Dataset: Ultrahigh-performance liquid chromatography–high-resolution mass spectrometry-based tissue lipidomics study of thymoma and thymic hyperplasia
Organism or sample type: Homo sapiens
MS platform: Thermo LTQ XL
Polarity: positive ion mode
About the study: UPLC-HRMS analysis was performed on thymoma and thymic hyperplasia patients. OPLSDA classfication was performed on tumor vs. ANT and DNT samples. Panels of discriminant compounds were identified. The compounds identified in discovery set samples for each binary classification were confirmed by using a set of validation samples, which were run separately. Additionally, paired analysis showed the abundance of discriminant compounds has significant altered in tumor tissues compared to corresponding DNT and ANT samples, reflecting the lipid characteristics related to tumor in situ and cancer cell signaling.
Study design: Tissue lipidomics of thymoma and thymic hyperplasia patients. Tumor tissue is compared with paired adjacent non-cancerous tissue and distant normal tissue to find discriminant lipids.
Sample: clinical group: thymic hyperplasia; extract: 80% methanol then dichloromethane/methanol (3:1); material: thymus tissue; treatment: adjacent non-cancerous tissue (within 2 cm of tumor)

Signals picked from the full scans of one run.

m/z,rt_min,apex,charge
823.677,16.13,5.2e4,1
813.636,16.13,3.0e4,1
856.738,16.13,2.4e4,1
804.706,16.13,1.8e4,1
836.733,16.13,1.1e4,1
795.714,16.14,2.3e4,-
844.776,16.14,1.8e4,1
1159.023,16.14,1.1e4,1
1185.036,16.14,1.1e4,1
819.702,16.14,1.0e4,-
163.004,16.16,9.7e4,-
163.115,16.16,8.6e4,-
865.668,16.16,3.6e4,1
894.810,16.16,2.8e4,1
921.829,16.16,2.3e4,-
1006.819,16.16,1.7e4,1
980.803,16.16,1.6e4,-
830.722,16.16,1.5e4,-
429.426,16.16,9.6e3,-
849.694,16.18,4.6e4,1
429.420,16.18,1.4e4,-
845.705,16.19,1.2e4,-
821.727,16.21,1.7e4,-
896.705,16.21,1.5e4,-
844.792,16.21,1.0e4,-
981.807,16.21,8.9e3,-
871.717,16.22,2.7e4,1
792.732,16.22,1.1e4,-
917.698,16.24,7.2e4,1
102.757,16.24,3.3e4,-
897.805,16.24,3.1e4,1
914.778,16.24,1.3e4,1
224.196,16.24,1.2e4,-
974.815,16.24,1.1e4,-
912.776,16.24,1.1e4,-
946.784,16.25,9.8e4,1
901.724,16.25,7.8e4,1
891.683,16.25,7.8e4,1
768.690,16.25,2.3e4,-
844.712,16.25,1.9e4,-
874.762,16.25,1.8e4,-
1069.346,16.25,1.8e4,1
901.793,16.25,1.5e4,-
429.432,16.25,1.4e4,-
217.692,16.25,1.2e4,-
385.341,16.25,1.0e4,-
966.220,16.25,9.1e3,-
875.709,16.27,8.9e4,1
870.816,16.27,2.3e4,1
896.721,16.27,2.2e4,-
870.841,16.27,1.9e4,1
896.865,16.27,1.5e4,1
870.664,16.27,1.4e4,-
870.692,16.27,1.3e4,1
896.691,16.27,1.2e4,1
384.371,16.27,1.2e4,-
800.694,16.27,9.9e3,-
940.794,16.27,9.1e3,1
782.711,16.27,9.0e3,-
870.673,16.28,1.4e4,1
832.739,16.30,1.0e5,1
804.780,16.30,9.7e4,1
754.691,16.30,2.6e4,1
896.826,16.30,1.8e4,1
384.322,16.30,1.0e4,-
273.254,16.30,9.7e3,-
849.836,16.31,1.2e4,1
912.800,16.34,1.8e4,1
861.775,16.34,1.2e4,-
103.122,16.34,9.0e3,-
884.770,16.36,1.0e5,1
200.174,16.36,1.7e4,-
780.707,16.37,7.8e4,1
102.534,16.37,7.2e4,-
807.726,16.37,6.1e4,1
102.645,16.37,4.1e4,-
163.228,16.37,3.5e4,-
163.339,16.37,2.1e4,-
927.740,16.37,1.6e4,1
835.759,16.37,1.3e4,-
299.306,16.37,9.5e3,-
198.309,16.39,2.3e4,-
976.832,16.39,1.7e4,1
943.713,16.39,1.5e4,1
910.787,16.39,1.4e4,-
1032.833,16.40,1.8e4,1
799.678,16.42,2.2e4,1
815.654,16.42,1.2e4,1
846.733,16.44,8.2e4,1
851.709,16.44,6.3e4,1
876.792,16.44,5.7e4,-
846.720,16.44,4.4e4,1
867.685,16.44,4.0e4,1
384.357,16.44,2.9e4,1
841.668,16.44,2.4e4,-
821.769,16.44,2.2e4,-
1144.363,16.44,1.3e4,1
1143.370,16.44,1.0e4,-
1161.040,16.44,1.0e4,1
102.129,16.44,9.3e3,-
